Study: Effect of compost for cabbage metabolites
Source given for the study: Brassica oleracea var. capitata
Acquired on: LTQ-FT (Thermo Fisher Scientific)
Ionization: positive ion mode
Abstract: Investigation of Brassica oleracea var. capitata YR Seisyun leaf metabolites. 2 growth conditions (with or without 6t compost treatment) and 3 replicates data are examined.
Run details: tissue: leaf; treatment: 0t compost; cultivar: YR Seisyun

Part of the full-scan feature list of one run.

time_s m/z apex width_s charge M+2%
2872 555.182 6.4e3 38 - -
2873 698.448 2.6e4 20 1 -
2873 1002.600 2.4e4 15 1 -
2873 840.547 2.4e4 16 - -
2873 612.289 1.1e4 15 - -
2875 1139.617 1.3e4 15 - -
2875 235.185 1.2e4 44 - -
2875 663.454 1.2e4 50 - -
2875 377.048 1.0e4 13 - -
2875 665.494 9.7e3 22 - -
2875 1139.734 8.3e3 18 - -
2875 376.052 6.2e3 13 - -
2877 308.000 2.9e4 11 - -
2877 327.271 2.6e4 9 - -
2877 359.752 1.6e4 46 - -
2877 628.171 9.6e3 20 - -
2877 363.189 6.9e3 11 - -
2879 493.117 2.7e4 161 - -
2879 378.018 1.2e4 7 - -
2879 1102.773 8.2e3 33 - -
2879 726.300 7.7e3 11 - -
2881 590.426 1.1e4 9 - -
2882 188.020 3.2e4 15 - -
2882 986.605 1.7e4 46 - -
2884 715.402 1.7e4 13 - -
2884 363.171 1.1e4 90 - -
2884 1102.618 1.1e4 11 - -
2886 555.175 2.4e4 221 - -
2886 117.589 1.7e4 27 - -
2886 1043.653 1.1e4 24 - -
2886 1104.706 1.1e4 81 - -
2888 539.624 2.2e4 24 - -
2888 236.180 1.7e4 38 - -
2888 710.471 1.1e4 11 - -
2888 540.927 8.5e3 22 - -
2890 189.019 8.2e3 15 - -
2890 573.488 7.8e3 11 - -
2892 308.000 3.3e4 26 - -
2892 715.510 2.2e4 72 - -
2892 898.628 1.1e4 15 - -
2892 732.481 1.0e4 17 - -
2892 610.306 7.4e3 34 - -
2893 188.020 2.6e4 9 - -
2893 826.515 1.3e4 9 - -
2893 1140.584 8.2e3 19 - -
2893 562.354 7.9e3 19 - -
2893 497.111 7.7e3 22 - -
2895 686.447 2.5e4 24 - -
2895 1125.612 1.6e4 114 - -
2895 760.593 9.0e3 13 - -
2895 540.622 5.1e3 13 - -
2897 1124.721 3.4e4 24 - -
2897 327.271 3.1e4 35 - -
2897 376.022 2.1e4 28 - -
2897 189.018 1.7e4 52 - -
2897 651.410 1.3e4 17 - -
2897 776.233 1.2e4 26 - -
2897 609.238 1.1e4 65 - -
2897 1101.767 8.7e3 87 - -
2899 541.281 3.0e4 15 - -
2899 378.018 1.5e4 30 - -
2899 562.328 9.7e3 85 - -
2899 716.460 5.0e3 11 - -
2901 1118.793 9.4e3 15 - -
2901 307.994 6.3e3 21 - -
2903 382.029 3.4e4 22 - -
2903 1118.764 8.0e3 22 - -
2903 810.954 7.8e3 34 - -
2903 833.473 7.3e3 19 - -
2905 469.353 2.4e4 34 - -
2905 811.402 1.9e4 21 - -
2905 358.285 1.4e4 41 - -
2905 726.298 5.5e3 17 - -
2907 266.232 2.1e4 26 - -
2907 716.598 1.9e4 48 1 -
2907 610.273 6.3e3 11 - -
2908 1432.127 2.0e4 28 - -
2908 519.139 9.6e3 35 - -
2908 1124.539 8.5e3 42 - -
2908 554.159 6.6e3 26 - -
2910 345.282 1.4e4 41 - -
2910 1121.733 1.2e4 13 - -
2910 1102.633 1.1e4 45 - -
2910 358.291 5.6e3 22 - -
2912 188.020 2.9e4 9 - -
2912 1325.846 2.0e4 41 - -
2914 304.645 7.1e3 30 - -
2914 714.481 5.4e3 17 - -
2916 235.165 2.3e4 22 - -
2916 717.537 1.9e4 34 - -
2916 189.018 1.7e4 22 - -
2916 1220.781 7.9e3 15 - -
2918 718.574 3.7e4 45 1 -
2918 698.447 2.9e4 26 1 -
2918 1324.842 2.2e4 43 - -
2918 838.532 1.6e4 11 - -
2918 363.181 1.3e4 43 - -
2918 1140.701 8.9e3 24 - -
2918 729.369 6.0e3 9 - -
2920 308.000 3.1e4 9 - -
2920 693.421 2.6e4 15 1 -
2920 810.939 1.1e4 57 - -
2921 382.029 3.4e4 20 - -
2921 188.019 2.8e4 17 - -
2921 710.447 2.5e4 9 - -
2921 376.022 1.7e4 11 - -
2921 663.411 1.2e4 18 - -
2921 1044.659 9.3e3 15 - -
2921 1141.581 8.7e3 19 - -
2923 327.271 2.8e4 13 - -
2923 716.509 1.1e4 54 - -
2923 1118.764 9.8e3 11 - -
2925 716.553 2.2e4 9 - -
2925 235.165 2.0e4 9 - -
2925 1102.770 7.2e3 17 - -
2927 726.344 2.1e4 13 1 -
2927 1102.616 1.1e4 11 - -
2927 1127.692 9.9e3 22 - -
2927 223.534 9.9e3 22 - -
2929 380.022 2.5e4 820 1 -
2929 738.550 1.8e4 56 1 -
2929 345.282 1.6e4 35 - -
2929 562.352 7.9e3 22 - -
2931 405.196 8.0e3 37 - -
2933 897.627 1.5e4 46 1 -
2933 540.928 8.3e3 37 - -
2934 541.282 1.1e4 15 - -
2934 189.020 9.0e3 33 - -
2934 609.315 6.1e3 24 - -
2936 813.518 1.4e4 11 - -
2936 117.591 1.0e4 9 - -
2936 358.285 7.9e3 24 - -
2938 188.019 2.5e4 17 - -
2938 430.371 1.2e4 13 - -
2938 125.347 6.0e3 20 - -
2940 117.590 1.5e4 90 - -
2940 782.571 1.3e4 56 - -
2940 497.111 1.2e4 60 - -
2940 1139.694 1.1e4 16 - -
2940 1101.768 9.0e3 60 1 -
2940 811.901 7.8e3 9 - -
2940 377.050 7.2e3 18 - -
2944 235.165 2.4e4 31 - -
2944 266.232 1.8e4 38 - -
2944 377.046 1.4e4 33 - -
2945 327.271 3.2e4 24 - -
2945 309.997 2.6e4 16 - -
2945 378.018 1.5e4 20 - -
2945 269.814 1.2e4 23 - -
2947 726.344 2.2e4 20 - -
2947 539.627 1.3e4 11 - -
2947 1272.733 8.6e3 7 - -
2947 1083.619 5.9e3 15 - -
2947 716.455 5.8e3 9 - -
2947 1120.632 5.2e3 15 - -
2949 235.186 1.3e4 69 - -
2949 707.438 6.0e3 16 - -
2951 562.344 1.5e4 56 - -
2951 1124.796 8.2e3 14 - -
2951 725.476 6.0e3 13 - -
2954 309.997 2.4e4 13 - -
2954 608.392 1.0e4 7 - -
2956 308.000 3.5e4 36 - -
2956 117.589 1.2e4 78 - -
2956 643.587 1.1e4 14 - -
2956 304.646 9.1e3 30 - -
2958 561.818 1.6e4 106 - -
2958 359.743 1.1e4 20 - -
2958 981.974 1.1e4 11 - -
2958 801.476 6.5e3 11 - -
2958 717.537 6.3e3 20 - -
2960 327.271 2.6e4 21 - -
2960 1121.733 1.5e4 45 - -
2960 496.117 1.3e4 16 - -
2960 1061.684 6.9e3 13 - -
2962 609.270 2.9e4 22 - -
2962 117.589 1.6e4 33 - -
2962 359.755 1.3e4 32 - -
2962 391.284 6.5e3 13 - -
2963 188.019 2.9e4 43 - -
2963 984.589 1.5e4 25 - -
2963 1101.633 1.5e4 120 - -
2963 1124.538 1.4e4 42 - -
2963 378.048 1.0e4 38 - -
2963 810.956 8.8e3 9 - -
2963 352.259 7.6e3 30 - -
2963 1139.734 6.7e3 49 - -
2963 1083.614 6.3e3 7 - -
2967 495.114 3.8e4 52 - -
2967 541.281 2.6e4 90 - -
2967 812.517 2.3e4 13 - -
2967 1140.697 9.6e3 14 - -
2967 223.531 9.0e3 23 - -
2967 1020.753 8.2e3 19 - -
2967 381.029 5.5e3 20 - -
2969 309.997 2.8e4 11 - -
2969 1125.760 8.1e3 41 - -
2969 727.395 5.1e3 17 - -
2970 403.232 2.9e4 11 - -
2970 1219.780 2.0e4 181 1 -
2970 796.521 1.8e4 34 - -
2970 726.299 1.1e4 24 - -
2970 570.458 6.5e3 10 - -
2972 644.495 2.4e4 14 - -
2972 1125.723 1.5e4 26 - -
2974 223.536 1.1e4 31 - -
2974 810.454 7.6e3 88 - -
2976 740.522 1.6e4 65 - -
2976 189.015 1.3e4 60 - -
2976 363.171 1.1e4 40 - -
2976 215.850 1.1e4 15 - -
2979 235.165 3.2e4 44 - -
2979 693.450 9.2e3 22 - -
2981 235.173 1.7e4 24 - -
2981 345.282 1.2e4 19 - -
2981 551.853 6.9e3 8 - -
2982 382.029 3.2e4 20 - -
2982 188.018 2.7e4 38 - -
2984 897.625 9.9e3 12 - -
2984 1200.764 8.4e3 53 - -
2986 117.590 1.5e4 63 - -
2986 117.589 1.2e4 45 - -
2986 189.020 7.4e3 10 - -
2987 309.997 2.9e4 7 - -
2987 1218.777 2.8e4 97 - -
2987 609.270 2.0e4 12 - -
2987 363.181 1.3e4 56 - -
2987 703.213 1.3e4 51 - -
2987 611.169 8.8e3 16 - -
2987 1139.729 8.0e3 17 - -
2989 764.492 2.1e4 21 - -
2989 600.468 1.7e4 10 - -
2989 266.232 1.7e4 38 - -
2989 235.173 1.4e4 82 - -
2989 1085.694 1.2e4 36 - -
2989 707.427 8.9e3 14 - -
2989 593.158 8.6e3 18 - -
2991 764.515 2.1e4 26 1 -
2991 1184.167 2.0e4 17 - -
2991 610.273 1.3e4 18 - -
2991 1102.632 1.0e4 10 - -
2993 117.590 1.3e4 95 - -
2994 376.022 2.0e4 24 - -
2994 556.173 1.4e4 14 - -
2994 304.646 6.4e3 18 - -
2996 1355.779 2.3e4 23 1 48
2996 1183.664 1.8e4 18 - -
2996 765.496 1.5e4 19 - -
2996 785.461 1.2e4 12 - -
2996 585.429 1.1e4 33 - -
2996 1118.794 1.0e4 45 - -
2996 237.187 9.4e3 31 - -
2996 726.498 8.1e3 22 - -
2996 629.175 6.8e3 11 - -
2998 781.577 1.1e4 26 - -
2998 559.366 1.0e4 18 - -
2998 1102.775 8.4e3 28 - -
2998 764.566 7.8e3 24 - -
3000 308.000 3.5e4 21 - -
3000 556.442 3.2e4 12 - -
3000 782.560 3.1e4 74 - -
3000 537.148 1.2e4 14 - -
3000 769.450 8.3e3 26 - -
3000 724.456 6.9e3 26 - -
3001 595.472 1.4e4 102 - -
3001 390.279 1.1e4 44 - -
3001 628.171 8.9e3 131 - -
3001 1104.704 8.8e3 15 - -
3001 729.446 8.2e3 12 - -
3003 541.281 1.9e4 71 - -
3003 811.375 1.0e4 26 - -
3003 644.590 7.4e3 12 - -
3005 390.267 1.2e4 59 - -
3007 1065.638 2.8e4 98 - -
3007 266.232 1.4e4 12 - -
3008 727.394 6.6e3 16 - -
3010 1093.844 1.3e4 28 - -
3012 235.165 2.7e4 25 - -
3012 951.569 2.1e4 18 - -
3012 991.559 2.0e4 21 1 -
3012 707.430 6.7e3 12 - -
3012 235.167 6.5e3 10 - -
3013 512.416 3.8e4 12 - -
3013 188.021 2.2e4 21 - -
3013 378.018 1.4e4 12 - -
3013 704.209 1.1e4 20 - -
3013 780.590 1.0e4 79 - -
3013 1101.769 9.7e3 50 - -
3013 378.049 9.6e3 52 - -
3013 235.187 5.6e3 10 - -
3015 309.997 3.4e4 28 - -
3015 781.542 2.2e4 33 - -
3015 561.818 1.5e4 17 - -
3017 641.271 1.4e4 147 - -
3019 188.020 3.0e4 30 - -
3019 780.574 1.9e4 51 - -
3019 630.191 1.6e4 131 - -
3019 610.306 8.8e3 99 - -
3020 780.538 3.3e4 58 - -
3020 308.000 3.2e4 9 - -
3020 777.233 1.4e4 12 - -
3020 810.437 1.2e4 64 - -
3020 732.481 8.5e3 25 - -
3020 562.362 7.0e3 18 - -
3022 708.468 3.3e4 117 - -
3022 189.018 1.8e4 67 - -
3022 1127.691 1.1e4 28 - -
3022 609.238 1.0e4 16 - -
3022 1118.791 9.3e3 12 - -
3024 1092.841 1.8e4 39 - -
3024 363.182 1.3e4 21 - -
3026 468.389 3.1e4 11 - -
3026 379.047 1.3e4 42 - -
3026 1101.613 1.2e4 69 - -
3026 1123.793 1.0e4 18 - -
3028 308.000 3.7e4 7 - -
3028 188.020 3.1e4 7 - -
3028 188.017 2.4e4 53 - -
3028 1125.610 1.7e4 123 - -
3028 1043.656 1.3e4 7 - -
3030 366.282 3.0e4 26 2 -
3030 366.272 2.9e4 26 - -
3030 1340.837 2.8e4 26 1 -
3030 363.174 8.3e3 36 - -
3030 223.528 8.1e3 20 - -
3030 726.496 7.4e3 21 - -
3032 1464.120 2.9e4 22 1 -
3032 1176.194 2.3e4 24 2 -
3032 376.022 2.1e4 18 - -
3032 366.275 1.8e4 24 - -
3032 570.509 1.4e4 15 - -
3032 824.544 1.3e4 56 - -
3032 1440.026 1.2e4 26 - -
3032 366.289 1.1e4 20 - -
3032 1133.679 6.2e3 15 - -
3033 754.544 2.4e4 28 - -
3033 609.270 2.2e4 47 - -
3033 639.281 1.8e4 13 - -
3033 1107.675 1.3e4 105 - -
3035 309.997 2.7e4 28 - -
3035 189.018 1.7e4 29 - -
3035 1121.734 1.1e4 36 - -
3035 497.111 1.1e4 7 - -
3035 1060.681 9.8e3 31 - -
3037 223.535 1.3e4 50 - -
3037 1139.695 1.2e4 18 - -
3039 424.363 2.7e4 9 - -
3039 1084.691 2.6e4 178 - -
3039 189.015 1.8e4 9 - -
3039 608.268 1.4e4 74 - -
3039 366.774 1.0e4 22 - -
3041 628.179 8.8e3 9 - -
3041 366.290 8.3e3 11 - -
3041 707.431 7.1e3 15 - -
3042 540.947 3.5e4 95 - -
3042 629.194 2.8e4 172 - -
3042 304.641 2.0e4 208 - -
3042 304.645 9.2e3 13 - -
3042 735.571 8.8e3 22 - -
3042 1107.708 6.9e3 13 - -
3044 117.590 1.3e4 64 - -
3046 308.000 4.0e4 18 - -
3046 380.337 2.0e4 13 - -
3046 266.232 1.5e4 38 - -
3046 970.609 1.4e4 11 1 -
3046 818.414 1.2e4 9 - -
3046 1220.778 1.2e4 18 - -
3046 249.206 1.1e4 24 - -
3046 724.457 9.8e3 97 - -
3046 724.509 8.7e3 9 - -
3046 727.396 6.8e3 11 - -
3046 382.038 6.5e3 15 - -
3048 641.271 1.5e4 14 - -
3048 1487.015 9.8e3 13 - -
3048 304.646 8.1e3 28 - -
3048 781.577 5.9e3 13 - -
3050 188.019 3.1e4 34 - -
3052 725.495 4.0e4 93 - -
3052 309.997 2.5e4 11 - -
3052 691.441 1.2e4 16 - -
3053 726.479 2.6e4 20 1 -
3053 188.017 2.3e4 55 - -
3053 235.165 1.7e4 39 - -
3053 1020.754 1.7e4 78 - -
3053 644.591 1.5e4 11 - -
3053 379.046 1.1e4 30 - -
3055 188.020 2.9e4 9 - -
3055 794.506 2.6e4 11 - -
3055 1317.746 1.2e4 28 - -
3055 1102.616 9.8e3 69 - -
3057 308.000 3.9e4 12 - -
3057 539.623 1.6e4 9 - -
3057 610.273 1.5e4 9 - -
3057 824.544 1.4e4 30 - -
3057 1139.733 1.1e4 21 - -
3057 726.499 9.1e3 36 - -
3059 1019.751 2.8e4 47 - -
3059 470.356 1.6e4 12 - -
3059 497.111 1.4e4 19 - -
3059 556.173 1.1e4 58 - -
